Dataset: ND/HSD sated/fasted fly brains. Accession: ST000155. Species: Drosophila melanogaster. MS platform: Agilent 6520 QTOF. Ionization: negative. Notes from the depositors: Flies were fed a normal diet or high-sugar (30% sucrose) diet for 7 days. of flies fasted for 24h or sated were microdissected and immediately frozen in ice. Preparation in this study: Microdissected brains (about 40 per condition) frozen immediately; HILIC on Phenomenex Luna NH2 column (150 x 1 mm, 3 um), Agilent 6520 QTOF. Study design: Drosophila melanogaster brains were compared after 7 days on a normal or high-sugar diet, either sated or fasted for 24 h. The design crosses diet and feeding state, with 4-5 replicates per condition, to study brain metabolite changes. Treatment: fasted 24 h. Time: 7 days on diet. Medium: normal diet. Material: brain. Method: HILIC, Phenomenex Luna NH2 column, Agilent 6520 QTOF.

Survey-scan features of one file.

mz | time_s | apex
1008.032 | 152 | 1.5e3
256.236 | 152 | 1.5e3
581.959 | 152 | 1.0e3
1005.992 | 152 | 1.0e3
908.052 | 152 | 9.5e2
185.152 | 152 | 9.3e2
1022.051 | 152 | 8.7e2
709.942 | 152 | 8.1e2
1050.072 | 152 | 7.6e2
780.029 | 152 | 6.8e2
155.947 | 153 | 2.1e3
211.134 | 153 | 1.2e3
138.020 | 153 | 7.9e2
409.308 | 153 | 6.8e2
292.891 | 154 | 1.8e3
159.085 | 154 | 1.5e3
258.919 | 154 | 1.5e3
336.896 | 154 | 1.3e3
161.027 | 154 | 1.2e3
112.985 | 154 | 1.2e3
310.899 | 154 | 8.6e2
230.095 | 154 | 6.9e2
152.035 | 154 | 6.8e2
171.138 | 155 | 2.1e3
249.159 | 155 | 7.3e2
253.090 | 156 | 1.4e3
236.175 | 156 | 1.3e3
211.046 | 156 | 1.0e3
179.074 | 156 | 1.0e3
482.327 | 156 | 9.7e2
331.231 | 156 | 9.0e2
697.481 | 157 | 2.1e3
699.497 | 157 | 2.0e3
848.602 | 157 | 1.8e3
766.522 | 157 | 1.7e3
671.463 | 157 | 1.4e3
129.092 | 157 | 1.2e3
802.562 | 157 | 1.2e3
768.535 | 157 | 1.1e3
804.568 | 157 | 1.1e3
388.269 | 157 | 1.0e3
852.541 | 157 | 1.0e3
832.593 | 157 | 1.0e3
806.569 | 157 | 9.9e2
830.593 | 157 | 8.9e2
723.492 | 157 | 8.9e2
828.570 | 157 | 8.7e2
373.272 | 157 | 8.4e2
319.150 | 157 | 8.2e2
782.562 | 157 | 7.3e2
401.301 | 158 | 1.6e3
278.175 | 158 | 1.6e3
151.039 | 158 | 1.3e3
812.541 | 158 | 1.2e3
695.459 | 158 | 8.9e2
838.557 | 159 | 1.8e3
764.531 | 159 | 1.3e3
762.526 | 159 | 6.9e2
506.322 | 160 | 1.7e3
460.258 | 160 | 9.7e2
455.217 | 160 | 8.7e2
878.556 | 160 | 6.8e2
409.234 | 161 | 2.0e3
590.312 | 161 | 1.7e3
616.324 | 161 | 1.7e3
480.306 | 161 | 1.7e3
279.244 | 161 | 1.5e3
588.298 | 161 | 1.5e3
478.294 | 161 | 1.4e3
431.217 | 161 | 1.2e3
550.314 | 161 | 1.1e3
623.571 | 161 | 1.1e3
459.252 | 161 | 1.0e3
518.320 | 161 | 9.0e2
193.061 | 161 | 8.3e2
386.817 | 161 | 7.3e2
457.233 | 161 | 7.2e2
530.298 | 162 | 2.0e3
528.291 | 162 | 1.7e3
526.313 | 162 | 1.7e3
292.225 | 162 | 1.2e3
566.350 | 163 | 1.0e3
599.525 | 164 | 1.2e3
346.178 | 164 | 9.5e2
784.495 | 166 | 9.8e2
254.250 | 166 | 8.4e2
278.178 | 166 | 7.9e2
651.603 | 167 | 9.2e2
810.534 | 169 | 1.1e3
285.101 | 170 | 1.4e3
748.557 | 171 | 6.9e2
676.524 | 172 | 1.0e3
822.497 | 172 | 8.5e2
824.517 | 172 | 8.4e2
816.470 | 173 | 7.1e2
674.509 | 174 | 1.3e3
826.520 | 174 | 1.0e3
684.464 | 174 | 7.9e2
798.495 | 175 | 1.1e3
114.925 | 175 | 8.3e2
292.887 | 175 | 7.3e2
660.459 | 176 | 2.1e3
800.492 | 176 | 1.4e3
662.473 | 176 | 1.4e3
253.217 | 176 | 7.8e2
256.237 | 176 | 7.6e2
797.508 | 176 | 7.3e2
356.279 | 177 | 9.0e2
270.880 | 178 | 1.6e3
233.046 | 178 | 8.8e2
212.911 | 178 | 6.7e2
285.046 | 179 | 1.4e3
186.972 | 179 | 1.2e3
152.932 | 179 | 8.2e2
192.068 | 180 | 1.1e3
199.169 | 180 | 1.1e3
209.069 | 180 | 7.7e2
354.852 | 180 | 7.1e2
635.407 | 181 | 1.1e3
696.314 | 181 | 1.1e3
212.075 | 181 | 1.0e3
94.980 | 181 | 6.9e2
235.181 | 182 | 2.1e3
115.076 | 182 | 1.2e3
623.574 | 182 | 7.8e2
1010.572 | 182 | 6.8e2
473.307 | 183 | 2.1e3
282.275 | 183 | 1.2e3
134.972 | 183 | 8.2e2
176.927 | 184 | 9.1e2
176.984 | 184 | 8.3e2
388.812 | 184 | 7.1e2
701.552 | 184 | 6.7e2
473.302 | 185 | 1.8e3
208.070 | 185 | 1.6e3
709.526 | 186 | 1.5e3
258.922 | 187 | 9.7e2
713.513 | 188 | 1.4e3
609.378 | 188 | 9.7e2
233.043 | 188 | 8.5e2
156.946 | 189 | 1.5e3
609.386 | 189 | 1.3e3
176.980 | 189 | 1.1e3
681.494 | 191 | 1.4e3
132.935 | 191 | 1.4e3
807.985 | 191 | 7.5e2
138.939 | 192 | 7.2e2
326.110 | 192 | 6.8e2
134.047 | 193 | 1.7e3
205.158 | 193 | 9.3e2
653.463 | 193 | 8.0e2
247.049 | 195 | 1.4e3
527.304 | 196 | 8.1e2
261.057 | 196 | 7.8e2
691.561 | 196 | 7.1e2
285.046 | 197 | 1.1e3
703.541 | 198 | 1.6e3
966.786 | 198 | 7.5e2
713.498 | 199 | 1.5e3
603.451 | 199 | 1.2e3
302.063 | 199 | 1.1e3
675.511 | 199 | 7.4e2
677.522 | 200 | 1.2e3
701.527 | 200 | 7.8e2
152.933 | 200 | 7.6e2
326.110 | 200 | 7.2e2
964.773 | 200 | 7.0e2
596.332 | 201 | 2.1e3
494.361 | 201 | 1.7e3
176.983 | 201 | 1.1e3
292.889 | 201 | 1.1e3
704.541 | 201 | 6.7e2
611.487 | 202 | 8.8e2
737.493 | 202 | 6.7e2
192.902 | 203 | 1.2e3
506.328 | 203 | 9.1e2
675.504 | 203 | 8.6e2
649.490 | 203 | 8.3e2
233.043 | 203 | 7.6e2
279.038 | 204 | 1.5e3
227.199 | 204 | 7.4e2
233.925 | 204 | 7.4e2
508.331 | 204 | 7.3e2
673.500 | 205 | 7.7e2
1010.029 | 206 | 6.7e2
243.064 | 207 | 7.7e2
502.289 | 208 | 1.1e3
506.322 | 208 | 9.5e2
501.278 | 209 | 9.0e2
499.421 | 209 | 6.9e2
536.249 | 210 | 1.4e3
800.539 | 210 | 1.4e3
784.547 | 210 | 8.5e2
261.054 | 210 | 7.8e2
786.560 | 211 | 1.3e3
798.527 | 211 | 1.2e3
560.291 | 211 | 8.5e2
785.554 | 211 | 7.3e2
516.247 | 212 | 1.3e3
666.062 | 212 | 8.7e2
538.260 | 212 | 7.8e2
392.111 | 213 | 2.0e3
958.594 | 213 | 7.9e2
769.534 | 213 | 7.6e2
140.009 | 213 | 7.4e2
955.579 | 214 | 1.1e3
435.081 | 214 | 8.4e2
957.592 | 214 | 7.6e2
261.058 | 215 | 1.2e3
534.239 | 215 | 1.1e3
464.280 | 215 | 1.1e3
249.029 | 216 | 1.4e3
196.036 | 216 | 1.3e3
552.228 | 216 | 1.1e3
394.109 | 216 | 8.9e2
592.213 | 216 | 8.5e2
772.518 | 216 | 8.4e2
120.036 | 217 | 1.4e3
196.039 | 217 | 1.3e3
953.565 | 217 | 9.3e2
518.258 | 217 | 6.7e2
770.551 | 218 | 1.2e3
514.234 | 218 | 1.1e3
558.278 | 218 | 9.9e2
550.214 | 218 | 9.5e2
703.547 | 218 | 9.0e2
757.581 | 218 | 8.2e2
208.934 | 219 | 1.9e3
277.217 | 219 | 1.5e3
499.264 | 219 | 9.9e2
176.984 | 219 | 9.4e2
286.910 | 219 | 8.8e2
958.976 | 220 | 1.0e3
292.892 | 220 | 9.2e2
496.243 | 220 | 8.5e2
194.080 | 220 | 8.4e2
233.923 | 220 | 7.7e2
818.570 | 220 | 6.7e2
472.243 | 221 | 1.6e3
349.240 | 221 | 1.3e3
550.220 | 221 | 8.1e2
754.563 | 221 | 8.0e2
508.222 | 221 | 7.1e2
349.243 | 222 | 1.3e3
217.027 | 222 | 7.7e2
253.217 | 223 | 1.9e3
705.561 | 223 | 1.4e3
669.287 | 223 | 6.8e2
653.299 | 224 | 1.9e3
473.282 | 224 | 1.3e3
365.236 | 225 | 1.4e3
156.947 | 225 | 1.4e3
409.262 | 225 | 1.2e3
479.480 | 226 | 1.4e3
820.395 | 226 | 1.2e3
215.031 | 227 | 2.0e3
424.242 | 227 | 1.6e3
335.226 | 227 | 1.4e3
256.236 | 227 | 6.9e2
395.249 | 228 | 1.6e3
631.486 | 228 | 9.4e2
233.044 | 228 | 7.9e2
480.484 | 228 | 7.1e2
176.982 | 229 | 1.3e3
639.274 | 229 | 1.1e3
351.220 | 230 | 1.7e3
439.274 | 230 | 9.3e2
227.200 | 230 | 6.8e2
737.224 | 231 | 1.5e3
842.427 | 232 | 1.6e3
467.307 | 232 | 1.3e3
465.457 | 232 | 8.9e2
639.267 | 232 | 8.2e2
271.085 | 232 | 7.0e2
150.937 | 232 | 6.8e2
253.219 | 233 | 8.3e2
452.454 | 234 | 1.3e3
569.266 | 234 | 7.9e2
152.930 | 235 | 7.9e2
776.541 | 235 | 6.8e2
475.351 | 236 | 8.4e2
807.991 | 236 | 7.8e2
557.332 | 236 | 7.3e2
354.854 | 236 | 6.7e2
437.432 | 237 | 1.5e3
421.403 | 237 | 1.4e3
242.076 | 237 | 1.2e3
613.343 | 237 | 9.4e2
112.985 | 237 | 9.4e2
279.232 | 237 | 8.3e2
212.075 | 237 | 7.6e2
368.977 | 238 | 9.9e2
513.309 | 239 | 1.2e3
270.883 | 240 | 1.2e3
409.405 | 241 | 2.1e3
392.107 | 241 | 9.7e2
308.196 | 241 | 8.2e2
468.148 | 241 | 8.2e2
150.937 | 241 | 7.9e2
388.814 | 242 | 7.2e2
335.901 | 242 | 7.0e2
727.992 | 243 | 1.2e3
411.241 | 244 | 2.1e3
455.267 | 244 | 1.3e3
749.526 | 244 | 1.3e3
217.027 | 244 | 1.0e3
721.500 | 245 | 1.8e3
465.430 | 245 | 1.3e3
411.381 | 245 | 1.0e3
499.292 | 245 | 8.5e2
324.191 | 246 | 8.3e2
529.303 | 247 | 1.0e3
286.912 | 247 | 9.8e2
412.241 | 247 | 9.5e2
256.238 | 247 | 8.7e2
186.973 | 247 | 8.3e2
210.919 | 248 | 2.1e3
156.948 | 248 | 1.2e3
573.330 | 248 | 7.4e2
437.410 | 249 | 8.0e2
409.399 | 251 | 1.4e3
513.163 | 251 | 1.2e3
121.030 | 251 | 1.0e3
156.945 | 252 | 9.8e2
280.166 | 254 | 9.2e2
1016.989 | 254 | 7.1e2
517.090 | 255 | 1.3e3
341.194 | 255 | 8.8e2
391.212 | 256 | 1.1e3
403.333 | 257 | 1.2e3
217.029 | 258 | 1.2e3
205.158 | 258 | 7.9e2
660.507 | 258 | 7.8e2
383.354 | 259 | 1.2e3
352.853 | 259 | 8.3e2
463.344 | 260 | 1.3e3
478.289 | 260 | 1.2e3
281.255 | 260 | 8.0e2
689.556 | 261 | 8.0e2
210.918 | 262 | 2.1e3
423.410 | 262 | 1.0e3
285.044 | 262 | 9.1e2
261.057 | 262 | 7.5e2
365.341 | 263 | 1.8e3
479.163 | 263 | 1.7e3
717.525 | 263 | 1.3e3
1034.997 | 263 | 1.2e3
409.375 | 263 | 1.0e3
253.019 | 264 | 7.5e2
294.182 | 265 | 9.6e2
736.491 | 265 | 7.1e2
292.894 | 266 | 1.0e3
645.316 | 266 | 9.7e2
653.287 | 266 | 9.1e2
855.978 | 266 | 8.2e2
555.142 | 267 | 1.2e3
435.314 | 268 | 1.5e3
486.136 | 268 | 1.3e3
487.136 | 268 | 7.7e2
254.906 | 268 | 7.0e2
183.011 | 270 | 1.6e3
129.090 | 270 | 7.5e2
250.145 | 270 | 6.7e2
487.130 | 271 | 1.1e3
212.076 | 271 | 9.8e2
409.371 | 271 | 7.4e2
186.973 | 272 | 1.1e3
706.995 | 272 | 7.6e2
563.106 | 272 | 7.2e2
278.172 | 273 | 1.1e3
363.093 | 273 | 7.6e2
397.334 | 273 | 7.0e2
325.309 | 275 | 1.9e3
379.083 | 275 | 1.4e3
135.970 | 275 | 8.3e2
450.255 | 275 | 8.0e2
209.071 | 276 | 9.4e2
381.353 | 276 | 8.0e2
150.938 | 276 | 7.5e2
310.900 | 276 | 7.4e2
210.921 | 278 | 2.1e3
285.046 | 278 | 1.3e3
1034.990 | 278 | 1.2e3
309.169 | 278 | 9.7e2
286.911 | 279 | 1.4e3
337.310 | 279 | 1.3e3
138.941 | 279 | 7.7e2
233.923 | 279 | 7.4e2
292.890 | 280 | 1.3e3
435.081 | 280 | 8.7e2
487.246 | 280 | 7.8e2
312.902 | 280 | 7.2e2
816.570 | 280 | 6.7e2
471.117 | 282 | 2.1e3
157.036 | 282 | 1.4e3
177.040 | 282 | 1.0e3
212.074 | 282 | 8.1e2
129.089 | 282 | 7.2e2
261.060 | 282 | 7.2e2
270.880 | 283 | 1.5e3
